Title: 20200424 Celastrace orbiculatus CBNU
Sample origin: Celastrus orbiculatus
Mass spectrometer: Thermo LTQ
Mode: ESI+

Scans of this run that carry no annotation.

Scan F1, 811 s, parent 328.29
- Very strong (> 60 %): 275.24	293.19
- Strong (25–60 %): 198.97
- Medium (5–25 %): 181.12	195.03	212.97	235.20	257.16	310.41	311.27
- Weak (≤ 5 %): 173.05	217.16	239.19	253.08

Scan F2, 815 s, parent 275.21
- Very strong (> 60 %): 239.25	257.19
- Strong (25–60 %): 159.12
- Medium (5–25 %): 118.95	130.90	133.07	145.00	147.00	157.07	161.01	169.07	171.10	173.09	175.08	183.07	197.02	211.15	229.19

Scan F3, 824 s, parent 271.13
- Very strong (> 60 %): 215.07	229.13	243.18
- Strong (25–60 %): 187.03
- Medium (5–25 %): 201.08	203.00	211.07	225.21	242.15	253.17
- Weak (≤ 5 %): 182.96	213.13	227.01	228.08	230.09	235.18	241.34	256.25

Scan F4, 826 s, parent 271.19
- Very strong (> 60 %): 215.01	229.11	243.17
- Strong (25–60 %): 187.00
- Medium (5–25 %): 201.07	203.05	211.05	225.16	242.03	253.13
- Weak (≤ 5 %): 183.05	189.05	213.16	227.11	228.04	230.15	235.14	256.20

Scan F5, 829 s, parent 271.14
- Very strong (> 60 %): 215.00	229.03	243.13
- Strong (25–60 %): 187.06	253.17
- Medium (5–25 %): 201.06	210.99	225.15
- Weak (≤ 5 %): 188.97	203.08	213.06	227.19	230.11	235.19	242.05	256.11

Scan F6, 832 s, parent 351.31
- Very strong (> 60 %): 259.21
- Strong (25–60 %): 241.18
- Medium (5–25 %): 147.03	149.07	158.98	161.05	175.12	231.18	261.27	277.21	333.26
- Weak (≤ 5 %): 132.97	135.05	144.96	163.06	185.14	199.12	243.25

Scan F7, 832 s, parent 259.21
- Very strong (> 60 %): 241.22
- Medium (5–25 %): 133.04	143.00	145.04	147.00	159.07	161.08	171.01	175.14	185.14	199.19	231.27
- Weak (≤ 5 %): 119.00	130.99	148.96	157.04	173.08	213.13

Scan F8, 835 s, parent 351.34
- Very strong (> 60 %): 259.17
- Strong (25–60 %): 241.25
- Medium (5–25 %): 147.02	148.96	161.06	175.12	231.24	261.21	333.23
- Weak (≤ 5 %): 133.03	135.04	159.03	163.06	173.12	185.13	199.18	243.16	277.29

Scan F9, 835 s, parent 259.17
- Very strong (> 60 %): 241.21
- Medium (5–25 %): 132.99	143.08	145.04	146.99	159.04	161.08	171.10	175.13	185.10	199.06	231.19
- Weak (≤ 5 %): 104.89	119.00	131.01	173.05	187.20	213.10

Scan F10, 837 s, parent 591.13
- Very strong (> 60 %): 573.22
- Medium (5–25 %): 513.30	531.54	574.49
- Weak (≤ 5 %): 291.17	331.15	335.25	403.30	447.14	451.35	523.41	530.74	555.30	559.45

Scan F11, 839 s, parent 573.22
- Very strong (> 60 %): 513.17
- Strong (25–60 %): 349.19	447.39
- Medium (5–25 %): 201.02	211.01	229.21	235.05	247.26	255.21	271.15	289.22	291.26	331.25	335.20	391.25	451.19	453.45	555.44

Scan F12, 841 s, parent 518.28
- Very strong (> 60 %): 335.07	353.11	482.90	501.03
- Strong (25–60 %): 275.06	500.38
- Medium (5–25 %): 215.17	217.02	233.21	257.13	293.08	423.23	441.27	481.97
- Weak (≤ 5 %): 157.04	175.04	316.86	464.98

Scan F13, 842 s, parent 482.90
- Very strong (> 60 %): 215.04	257.09	335.17
- Strong (25–60 %): 275.20
- Medium (5–25 %): 157.06	173.14	175.11	197.15	217.27	219.18	274.42	317.25	363.55	464.90
- Weak (≤ 5 %): 189.24	232.97	325.04

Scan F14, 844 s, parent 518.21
- Very strong (> 60 %): 335.17	353.09	483.02	500.96
- Strong (25–60 %): 275.09
- Medium (5–25 %): 215.17	233.15	257.14	293.09	423.28	441.25	482.33	500.30
- Weak (≤ 5 %): 157.00	217.08	317.13	385.28	464.98

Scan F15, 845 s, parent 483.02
- Very strong (> 60 %): 335.05
- Strong (25–60 %): 215.11	257.05	275.18
- Medium (5–25 %): 165.17	172.90	175.29	197.21	201.00	317.14	465.57
- Weak (≤ 5 %): 148.96	159.09	187.22	218.98	345.20	350.23	423.09

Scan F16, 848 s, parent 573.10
- Very strong (> 60 %): 391.22
- Strong (25–60 %): 211.05	229.12	271.14	289.13	307.15	331.25	349.16	367.16	409.20
- Medium (5–25 %): 183.03	199.09	247.16	411.25	451.26	453.28	471.24	513.37

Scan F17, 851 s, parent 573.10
- Very strong (> 60 %): 391.21
- Strong (25–60 %): 211.14	229.07	289.11	307.17	331.16	349.15	367.08	409.18
- Medium (5–25 %): 183.08	199.08	201.05	247.13	271.10	411.10	451.28	471.14	513.25

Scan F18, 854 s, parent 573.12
- Very strong (> 60 %): 229.14	391.21
- Strong (25–60 %): 211.08	271.20	289.14	307.18	331.14	349.18	367.06	409.18	451.11	513.28
- Medium (5–25 %): 183.02	199.08	201.13	247.21	411.20	471.26

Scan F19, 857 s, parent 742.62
- Very strong (> 60 %): 657.50	675.48
- Medium (5–25 %): 449.41	639.57
- Weak (≤ 5 %): 349.27	407.33	461.47	621.50	671.45	689.51	706.92	707.62	724.41

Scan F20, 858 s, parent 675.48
- Very strong (> 60 %): 657.52
- Strong (25–60 %): 639.51
- Medium (5–25 %): 265.23	449.42	461.45	515.51	621.57
- Weak (≤ 5 %): 321.22	331.34	349.37	405.29	431.30	443.45	479.40	487.42	497.42	513.45	603.65

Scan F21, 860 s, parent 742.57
- Very strong (> 60 %): 657.49	675.49
- Medium (5–25 %): 449.40	639.59
- Weak (≤ 5 %): 349.20	407.45	461.47	531.30	621.59	671.51	689.55	693.57	707.32	724.50

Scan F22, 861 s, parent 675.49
- Very strong (> 60 %): 657.51
- Strong (25–60 %): 639.55
- Medium (5–25 %): 449.38	461.48	515.47	621.61
- Weak (≤ 5 %): 265.23	331.23	349.35	387.32	405.32	431.30	447.52	479.57	487.34	497.41	513.50	603.65

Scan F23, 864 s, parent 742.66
- Very strong (> 60 %): 657.50	675.50
- Medium (5–25 %): 449.40	639.50
- Weak (≤ 5 %): 349.18	407.41	461.37	531.42	621.62	671.58	689.47	706.95	707.60	724.39

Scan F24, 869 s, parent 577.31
- Very strong (> 60 %): 559.46
- Strong (25–60 %): 389.31	517.45
- Medium (5–25 %): 273.18	287.22
- Weak (≤ 5 %): 227.15	291.19	407.36	499.51

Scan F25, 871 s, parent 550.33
- Very strong (> 60 %): 473.16
- Strong (25–60 %): 351.21	533.12
- Medium (5–25 %): 173.02	231.19	291.10	309.19	337.17	397.14	411.05	413.13	431.11	455.06	491.37	515.15	532.16
- Weak (≤ 5 %): 395.18	490.52

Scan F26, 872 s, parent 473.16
- Very strong (> 60 %): 291.22	413.11
- Strong (25–60 %): 231.14	273.16	309.23	351.22
- Medium (5–25 %): 144.94	213.12	249.17	275.14	277.06	295.17	311.02	335.22	337.20	352.99	395.31	455.31

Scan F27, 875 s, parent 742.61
- Very strong (> 60 %): 657.49	675.51
- Medium (5–25 %): 449.39	639.52
- Weak (≤ 5 %): 349.33	407.37	461.47	621.61	671.55	689.67	707.42

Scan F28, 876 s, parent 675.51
- Very strong (> 60 %): 657.50
- Strong (25–60 %): 639.58
- Medium (5–25 %): 265.21	405.35	449.35	461.41	515.37	621.51
- Weak (≤ 5 %): 331.40	349.18	387.36	389.44	431.37	469.43	497.38	513.55	531.36	603.58

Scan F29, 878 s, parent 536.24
- Very strong (> 60 %): 423.13
- Strong (25–60 %): 259.07	277.16	318.84	337.19	422.43	483.12	500.87
- Medium (5–25 %): 157.04	199.14	217.16	281.09	336.57	355.01	362.90	500.06	503.10	519.23

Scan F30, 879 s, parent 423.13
- Very strong (> 60 %): 199.13	277.18
- Strong (25–60 %): 157.00	217.16	259.20
- Medium (5–25 %): 202.96	353.24	363.06	377.08	381.06	405.22
- Weak (≤ 5 %): 142.03	158.99	161.02	235.29	245.30	317.32	345.41

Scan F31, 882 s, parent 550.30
- Very strong (> 60 %): 473.10
- Strong (25–60 %): 309.07	351.13	431.21
- Medium (5–25 %): 231.19	249.15	291.19	337.22	411.02	413.21	455.13	532.86
- Weak (≤ 5 %): 203.04	353.20	369.02	371.08	395.17	515.37

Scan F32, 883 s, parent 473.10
- Very strong (> 60 %): 231.09	291.18
- Strong (25–60 %): 351.15	413.22	455.16
- Medium (5–25 %): 173.02	203.11	213.14	245.16	249.13	273.09	295.23	309.13	333.15	335.25	337.21	353.16	395.15

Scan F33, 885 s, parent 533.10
- Very strong (> 60 %): 515.33
- Strong (25–60 %): 413.26	473.24	514.64
- Medium (5–25 %): 231.17	249.11	291.05	309.09	351.25	411.31	431.21	455.05	472.56	497.34	516.29
- Weak (≤ 5 %): 395.24	486.60	496.67

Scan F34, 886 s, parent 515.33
- Very strong (> 60 %): 367.16	403.32	497.40
- Strong (25–60 %): 249.06	307.06	321.28	455.30	457.25
- Medium (5–25 %): 221.07	227.11	265.11	277.23	291.00	309.09	333.37	393.24	413.23	483.46

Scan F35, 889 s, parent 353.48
- Very strong (> 60 %): 261.21
- Strong (25–60 %): 243.25	335.30
- Medium (5–25 %): 263.32
- Weak (≤ 5 %): 146.96	149.05	151.03	161.05	163.12	172.99	177.12	187.09	213.20	233.22	245.26	262.31	279.20	317.29

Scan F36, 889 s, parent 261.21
- Very strong (> 60 %): 243.16
- Medium (5–25 %): 135.04	149.01	153.04	161.05	163.14	173.12	177.03	187.13
- Weak (≤ 5 %): 112.88	120.98	131.02	144.88	147.02	159.10	175.13	215.14	233.18

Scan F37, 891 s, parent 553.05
- Very strong (> 60 %): 413.30
- Strong (25–60 %): 309.13	431.09
- Medium (5–25 %): 173.07	190.98	231.07	249.11	291.10	295.11	353.26	371.16	493.39	534.60	535.38
- Weak (≤ 5 %): 203.05	213.03	267.10	389.25

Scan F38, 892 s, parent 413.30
- Very strong (> 60 %): 173.00	191.09
- Strong (25–60 %): 231.12	353.25
- Medium (5–25 %): 144.89	187.08	203.17	213.21	232.98	291.24	295.11	395.22
- Weak (≤ 5 %): 129.14	131.11	132.81	156.95	175.14	185.16

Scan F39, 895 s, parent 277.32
- Very strong (> 60 %): 134.98	148.98	259.17
- Strong (25–60 %): 120.96	162.98	241.17
- Medium (5–25 %): 92.93	106.91	159.04	161.07	175.13	177.01	181.06	195.07	207.15	221.10	231.10	235.14

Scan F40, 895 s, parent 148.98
- Very strong (> 60 %): 92.93	106.97	120.97
- Strong (25–60 %): 80.78
- Medium (5–25 %): 66.79	130.98
- Weak (≤ 5 %): 78.84	81.38	82.82	94.69	118.98

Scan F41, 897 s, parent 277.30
- Very strong (> 60 %): 134.96	148.95	259.24
- Strong (25–60 %): 120.91	163.02	195.05	221.17	235.16	241.24
- Medium (5–25 %): 92.95	106.95	147.05	161.07	177.05	181.01	207.12	217.19	231.15

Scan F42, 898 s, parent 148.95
- Very strong (> 60 %): 92.87	106.99	121.05
- Strong (25–60 %): 80.89
- Medium (5–25 %): 66.87	78.93	82.98	130.94
- Weak (≤ 5 %): 94.95	105.01	119.02	120.42

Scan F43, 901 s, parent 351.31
- Very strong (> 60 %): 259.18	277.19
- Strong (25–60 %): 241.25
- Medium (5–25 %): 135.03	146.98	149.01	158.99	161.11	174.99	185.15	187.07	221.17	231.28	267.29	295.34	333.30
- Weak (≤ 5 %): 173.08	261.32

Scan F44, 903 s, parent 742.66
- Very strong (> 60 %): 657.51	675.48
- Medium (5–25 %): 449.34	639.55
- Weak (≤ 5 %): 349.31	407.34	461.49	621.41	671.51	689.58	693.55	707.43	724.51

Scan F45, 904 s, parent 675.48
- Very strong (> 60 %): 657.58
- Strong (25–60 %): 639.56
- Medium (5–25 %): 449.41	461.45	515.37	621.53
- Weak (≤ 5 %): 265.22	331.29	349.29	387.32	405.28	431.37	443.50	479.41	487.38	513.39	531.48	603.64

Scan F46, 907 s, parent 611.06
- Very strong (> 60 %): 593.41
- Strong (25–60 %): 355.12	592.61
- Medium (5–25 %): 356.11	359.31	485.17	486.20	487.24	488.34	515.45	533.41	550.52	551.41	557.52	574.45	575.47	581.51	594.29

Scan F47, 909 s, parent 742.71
- Very strong (> 60 %): 657.56	675.50
- Medium (5–25 %): 449.30	639.58
- Weak (≤ 5 %): 349.27	407.37	447.43	461.46	531.25	621.63	689.53	707.52	724.71

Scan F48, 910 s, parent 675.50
- Very strong (> 60 %): 657.52
- Strong (25–60 %): 639.54
- Medium (5–25 %): 265.22	449.43	461.35	515.41	621.59
- Weak (≤ 5 %): 331.31	349.28	387.37	405.36	431.56	435.36	469.46	487.56	497.52	513.39	603.51

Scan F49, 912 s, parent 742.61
- Very strong (> 60 %): 657.60	675.48
- Medium (5–25 %): 449.39	639.50
- Weak (≤ 5 %): 349.28	407.25	461.45	515.44	531.30	621.55	671.53	689.54	707.47

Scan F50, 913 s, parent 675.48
- Very strong (> 60 %): 657.53
- Strong (25–60 %): 639.61
- Medium (5–25 %): 265.16	449.41	461.48	515.49	621.55
- Weak (≤ 5 %): 321.26	331.19	349.35	387.27	403.33	405.38	431.44	479.48	487.42	513.42	603.57

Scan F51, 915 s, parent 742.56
- Very strong (> 60 %): 657.51	675.50
- Medium (5–25 %): 449.37	639.48
- Weak (≤ 5 %): 349.37	407.42	461.47	621.60	689.44	706.88	707.53

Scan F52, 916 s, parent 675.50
- Very strong (> 60 %): 657.50
- Strong (25–60 %): 639.57
- Medium (5–25 %): 265.21	449.47	461.49	515.39	621.58
- Weak (≤ 5 %): 321.24	349.29	405.35	407.44	431.48	469.44	479.40	487.35	495.29	497.34	603.70

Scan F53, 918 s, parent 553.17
- Very strong (> 60 %): 249.18
- Strong (25–60 %): 309.16	371.21	413.22	431.22	535.16
- Medium (5–25 %): 191.06	221.12	231.09	291.09	395.27
- Weak (≤ 5 %): 173.05	189.09	203.12	213.12	308.55	353.19	493.17

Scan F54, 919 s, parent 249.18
- Very strong (> 60 %): 203.14	231.18
- Strong (25–60 %): 179.06	207.08	213.15	221.17
- Medium (5–25 %): 135.12	144.99	161.10	162.88	165.07	171.08	173.04	175.11	185.15	187.11	189.04	191.12

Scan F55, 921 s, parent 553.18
- Very strong (> 60 %): 249.13
- Strong (25–60 %): 309.11	371.30	413.27	431.23	535.16
- Medium (5–25 %): 191.04	221.17	231.08	291.15	395.22
- Weak (≤ 5 %): 173.03	189.04	203.17	207.09	213.05	353.30	493.30

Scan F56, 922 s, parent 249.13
- Very strong (> 60 %): 231.08
- Strong (25–60 %): 203.16	221.11
- Medium (5–25 %): 134.98	159.03	160.99	163.08	171.20	173.09	175.16	179.05	185.18	189.03	191.16	207.09	213.21
- Weak (≤ 5 %): 144.97	165.00

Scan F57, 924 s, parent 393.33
- Very strong (> 60 %): 259.23	375.37
- Strong (25–60 %): 241.19	333.36
- Medium (5–25 %): 116.84	147.06	160.99	175.08	315.34
- Weak (≤ 5 %): 132.97	134.98	145.08	158.98	173.08	185.12	231.27	260.31	331.23

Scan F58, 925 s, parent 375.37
- Very strong (> 60 %): 241.18	315.28
- Medium (5–25 %): 116.92	144.89	159.07	173.03	185.04	198.94	243.13	259.10	275.32	279.33	283.29	297.31	301.26	333.51	357.28
- Weak (≤ 5 %): 257.17

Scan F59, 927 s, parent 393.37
- Very strong (> 60 %): 241.24	259.17	375.32
- Strong (25–60 %): 333.36
- Medium (5–25 %): 116.87	146.93	161.02	175.08	231.25	315.32	339.31	357.28
- Weak (≤ 5 %): 118.93	145.04	148.99	159.05	185.08	279.25

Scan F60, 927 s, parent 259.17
- Very strong (> 60 %): 241.21
- Strong (25–60 %): 147.05
- Medium (5–25 %): 133.05	145.04	158.97	161.07	171.10	175.15	185.11	199.16	231.27
- Weak (≤ 5 %): 104.83	142.99	157.11	173.10	187.19	189.24	213.22
